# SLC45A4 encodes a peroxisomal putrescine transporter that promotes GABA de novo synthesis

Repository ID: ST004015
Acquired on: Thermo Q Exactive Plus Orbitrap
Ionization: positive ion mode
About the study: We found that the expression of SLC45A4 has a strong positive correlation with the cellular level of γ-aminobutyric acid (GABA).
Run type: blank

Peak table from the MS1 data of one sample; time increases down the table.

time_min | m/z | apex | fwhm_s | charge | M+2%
17.40 | 226.930 | 2.4e4 | 167 | - | -
17.40 | 186.185 | 2.3e4 | 79 | - | -
17.41 | 141.091 | 3.2e4 | 183 | - | -
17.42 | 253.179 | 2.1e4 | 16 | - | -
17.42 | 91.055 | 2.7e4 | 8 | - | -
17.42 | 128.082 | 2.4e4 | 128 | - | -
17.42 | 196.118 | 2.4e4 | 51 | - | -
17.44 | 209.153 | 2.1e4 | 5 | - | -
17.44 | 85.042 | 3.5e4 | 6 | - | -
17.50 | 107.049 | 2.1e4 | 16 | - | -
17.52 | 232.169 | 2.0e4 | 7 | - | -
17.52 | 149.117 | 2.0e4 | 90 | - | -
17.55 | 120.102 | 4.0e4 | 186 | - | -
17.55 | 158.996 | 2.3e4 | 38 | - | -
17.56 | 141.102 | 2.1e4 | 20 | - | -
17.56 | 91.055 | 2.6e4 | 10 | - | -
17.59 | 144.063 | 4.2e4 | 121 | - | -
17.60 | 257.099 | 4.0e4 | 158 | - | -
17.60 | 173.078 | 2.2e4 | 16 | - | -
17.60 | 183.102 | 2.9e4 | 195 | - | -
17.60 | 171.101 | 2.3e4 | 136 | - | -
17.61 | 188.128 | 4.5e4 | 697 | - | -
17.61 | 130.123 | 2.4e4 | 58 | - | -
17.61 | 259.153 | 2.2e4 | 2 | - | -
17.62 | 301.141 | 3.7e4 | 192 | - | -
17.62 | 187.191 | 2.2e4 | 40 | - | -
17.64 | 100.087 | 2.1e4 | 10 | - | -
17.64 | 91.054 | 2.5e4 | 3 | - | -
17.64 | 310.877 | 2.1e4 | 18 | - | -
17.64 | 166.667 | 2.0e4 | 11 | - | -
17.65 | 213.167 | 2.1e4 | 45 | - | -
17.66 | 270.884 | 3.3e4 | 148 | - | -
17.67 | 252.928 | 3.3e4 | 105 | - | -
17.68 | 352.887 | 2.5e4 | 32 | - | -
17.75 | 376.941 | 4.6e4 | 62 | - | -
17.76 | 91.054 | 2.4e4 | 3 | - | -
17.78 | 85.042 | 3.4e4 | 18 | - | -
17.79 | 318.263 | 2.2e4 | 9 | - | -
17.79 | 337.211 | 2.6e4 | 85 | - | -
17.79 | 91.054 | 2.6e4 | 2 | - | -
17.81 | 272.956 | 3.5e4 | 108 | - | -
17.81 | 374.962 | 2.1e4 | 30 | - | -
17.83 | 278.268 | 2.2e4 | 10 | - | -
17.83 | 342.169 | 2.2e4 | 37 | - | -
17.83 | 187.998 | 2.1e4 | 13 | - | -
17.84 | 315.173 | 3.1e4 | 12 | - | -
17.84 | 187.107 | 2.4e4 | 152 | - | -
17.85 | 378.921 | 3.5e4 | 67 | - | -
17.85 | 143.107 | 2.6e4 | 129 | - | -
17.85 | 306.300 | 2.2e4 | 14 | - | -
17.87 | 268.915 | 4.2e4 | 155 | - | -
17.87 | 417.376 | 2.2e4 | 10 | - | -
17.87 | 312.253 | 3.1e4 | 36 | - | -
17.87 | 111.117 | 2.9e4 | 120 | - | -
17.87 | 270.977 | 2.7e4 | 82 | - | -
17.87 | 265.256 | 2.2e4 | 15 | - | -
17.88 | 339.344 | 4.7e4 | 13 | - | -
17.88 | 374.062 | 4.5e4 | 19 | - | -
17.88 | 332.951 | 4.3e4 | 64 | - | -
17.88 | 198.149 | 3.1e4 | 343 | - | -
17.88 | 268.998 | 3.1e4 | 289 | - | -
17.88 | 248.185 | 2.8e4 | 183 | - | -
17.88 | 286.201 | 2.7e4 | 352 | - | -
17.88 | 91.055 | 2.7e4 | 200 | - | -
17.88 | 169.122 | 2.7e4 | 165 | - | -
17.89 | 372.065 | 4.7e4 | 22 | - | -
17.89 | 413.265 | 4.5e4 | 22 | - | -
17.89 | 240.195 | 3.1e4 | 34 | - | -
17.89 | 144.102 | 3.0e4 | 700 | - | -
17.89 | 109.101 | 2.7e4 | 164 | - | -
17.89 | 228.123 | 2.4e4 | 140 | - | -
17.89 | 464.373 | 4.6e4 | 14 | - | -
17.89 | 117.087 | 3.9e4 | 183 | - | -
17.89 | 139.112 | 2.4e4 | 43 | - | -
17.89 | 200.164 | 2.4e4 | 16 | - | -
17.89 | 230.175 | 2.2e4 | 8 | - | -
17.90 | 383.399 | 3.2e4 | 8 | - | -
17.90 | 462.903 | 2.9e4 | 71 | - | -
17.90 | 322.258 | 2.1e4 | 7 | - | -
17.91 | 227.164 | 2.1e4 | 10 | - | -
17.91 | 116.126 | 2.0e4 | 18 | - | -
17.92 | 85.042 | 3.7e4 | 7 | - | -
17.92 | 211.173 | 2.3e4 | 16 | - | -
17.93 | 238.180 | 3.7e4 | 33 | - | -
17.93 | 492.404 | 2.5e4 | 9 | - | -
17.93 | 123.117 | 2.1e4 | 15 | - | -
17.93 | 447.346 | 4.3e4 | 14 | - | -
17.93 | 210.149 | 2.7e4 | 683 | - | -
17.93 | 385.060 | 2.7e4 | 33 | - | -
17.93 | 420.318 | 2.7e4 | 17 | - | -
17.93 | 249.184 | 2.6e4 | 23 | - | -
17.94 | 253.179 | 3.0e4 | 90 | - | -
17.94 | 477.368 | 3.0e4 | 15 | - | -
17.94 | 267.171 | 2.8e4 | 23 | - | -
17.94 | 450.340 | 2.7e4 | 20 | - | -
17.95 | 387.057 | 2.9e4 | 32 | - | -
17.95 | 85.042 | 2.8e4 | 2 | - | -
17.95 | 229.199 | 2.8e4 | 24 | - | -
17.95 | 231.251 | 3.6e4 | 16 | - | -
17.95 | 384.325 | 3.1e4 | 23 | - | -
17.95 | 242.961 | 2.2e4 | 18 | - | -
17.96 | 220.169 | 2.8e4 | 32 | - | -
17.96 | 276.195 | 2.2e4 | 17 | - | -
17.96 | 256.190 | 2.1e4 | 50 | - | -
17.97 | 186.149 | 3.4e4 | 289 | - | -
17.97 | 270.279 | 2.1e4 | 12 | - | -
17.97 | 316.320 | 2.0e4 | 9 | - | -
17.97 | 155.106 | 3.3e4 | 161 | - | -
17.97 | 164.107 | 2.3e4 | 23 | - | -
17.98 | 266.923 | 3.8e4 | 119 | - | -
17.98 | 289.292 | 2.4e4 | 11 | - | -
17.98 | 229.068 | 2.3e4 | 23 | - | -
17.99 | 167.106 | 4.5e4 | 174 | - | -
17.99 | 158.117 | 3.0e4 | 705 | - | -
17.99 | 180.102 | 2.6e4 | 171 | - | -
17.99 | 225.109 | 3.3e4 | 110 | - | -
17.99 | 536.164 | 2.1e4 | 11 | - | -
18.00 | 95.086 | 2.8e4 | 169 | - | -
18.01 | 85.042 | 3.2e4 | 5 | - | -
18.01 | 235.169 | 2.2e4 | 5 | - | -
18.01 | 125.096 | 2.2e4 | 10 | - | -
18.01 | 222.149 | 2.2e4 | 7 | - | -
18.03 | 162.091 | 4.7e4 | 39 | - | -
18.03 | 274.273 | 2.9e4 | 22 | - | -
18.03 | 128.082 | 2.3e4 | 19 | - | -
18.03 | 322.258 | 2.2e4 | 18 | - | -
18.03 | 254.175 | 2.2e4 | 14 | - | -
18.04 | 524.903 | 3.4e4 | 65 | - | -
18.05 | 708.510 | 2.5e4 | 11 | - | -
18.05 | 548.864 | 2.5e4 | 53 | - | -
18.06 | 299.110 | 2.0e4 | 24 | - | -
18.07 | 85.042 | 3.1e4 | 3 | - | -
18.07 | 680.479 | 2.8e4 | 13 | - | -
18.07 | 721.505 | 3.3e4 | 14 | 1 | -
18.08 | 332.894 | 3.1e4 | 87 | - | -
18.08 | 610.183 | 2.8e4 | 16 | - | -
18.09 | 230.175 | 2.1e4 | 10 | - | -
18.09 | 226.930 | 2.0e4 | 11 | - | -
18.11 | 400.902 | 3.5e4 | 68 | - | -
18.11 | 137.025 | 2.6e4 | 407 | - | -
18.11 | 218.936 | 2.2e4 | 19 | - | -
18.12 | 144.985 | 2.7e4 | 89 | - | -
18.12 | 175.133 | 2.3e4 | 26 | - | -
18.12 | 125.096 | 2.2e4 | 4 | - | -
18.13 | 326.377 | 4.2e4 | 19 | - | -
18.13 | 114.055 | 2.0e4 | 4 | - | -
18.15 | 202.943 | 4.0e4 | 170 | - | -
18.15 | 154.122 | 3.6e4 | 166 | - | -
18.15 | 398.923 | 2.6e4 | 55 | - | -
18.15 | 227.164 | 2.1e4 | 6 | - | -
18.15 | 332.330 | 4.4e4 | 14 | - | -
18.15 | 130.958 | 2.5e4 | 49 | - | -
18.15 | 142.086 | 2.2e4 | 8 | - | -
18.15 | 264.180 | 2.1e4 | 3 | - | -
18.15 | 227.175 | 2.0e4 | 33 | - | -
18.16 | 526.882 | 4.6e4 | 76 | - | -
18.19 | 759.220 | 4.3e4 | 16 | - | -
18.20 | 181.133 | 4.3e4 | 269 | - | -
18.20 | 284.330 | 3.2e4 | 19 | - | -
18.20 | 130.123 | 2.8e4 | 191 | - | -
18.21 | 486.864 | 2.8e4 | 71 | - | -
18.21 | 85.042 | 2.7e4 | 2 | - | -
18.21 | 698.253 | 3.7e4 | 19 | - | -
18.21 | 212.935 | 3.4e4 | 155 | - | -
18.21 | 211.173 | 2.1e4 | 11 | - | -
18.22 | 166.122 | 2.5e4 | 180 | - | -
18.23 | 424.864 | 2.4e4 | 40 | - | -
18.24 | 85.042 | 2.5e4 | 2 | - | -
18.24 | 208.938 | 2.4e4 | 46 | - | -
18.25 | 464.882 | 3.2e4 | 81 | - | -
18.25 | 760.219 | 3.3e4 | 17 | - | -
18.25 | 422.884 | 3.0e4 | 79 | - | -
18.26 | 832.238 | 3.1e4 | 20 | - | -
18.26 | 834.238 | 2.4e4 | 9 | - | -
18.26 | 234.169 | 2.0e4 | 5 | - | -
18.27 | 699.254 | 2.5e4 | 11 | - | -
18.27 | 85.041 | 2.1e4 | 2 | - | -
18.28 | 356.913 | 2.9e4 | 62 | - | -
18.29 | 270.894 | 2.1e4 | 10 | - | -
18.30 | 326.935 | 2.1e4 | 37 | - | -
18.31 | 292.876 | 4.0e4 | 193 | - | -
18.31 | 79.022 | 2.1e4 | 2 | - | -
18.32 | 312.891 | 3.0e4 | 98 | - | -
18.32 | 833.239 | 2.3e4 | 15 | - | -
18.39 | 376.211 | 2.7e4 | 37 | - | -
18.40 | 380.874 | 2.6e4 | 53 | - | -
18.41 | 214.253 | 3.1e4 | 21 | - | -
18.42 | 334.874 | 3.1e4 | 67 | - | -
18.43 | 262.165 | 4.5e4 | 120 | - | -
18.44 | 548.864 | 2.0e4 | 7 | - | -
18.45 | 85.042 | 2.1e4 | 5 | - | -
18.45 | 174.112 | 2.1e4 | 19 | - | -
18.47 | 312.253 | 2.1e4 | 12 | - | -
18.49 | 85.042 | 2.1e4 | 4 | - | -
18.50 | 417.376 | 2.4e4 | 54 | - | -
18.51 | 290.884 | 3.3e4 | 178 | - | -
18.52 | 98.097 | 2.7e4 | 53 | - | -
18.52 | 128.082 | 2.4e4 | 53 | - | -
18.53 | 101.108 | 2.7e4 | 243 | - | -
18.56 | 116.126 | 4.4e4 | 40 | - | -
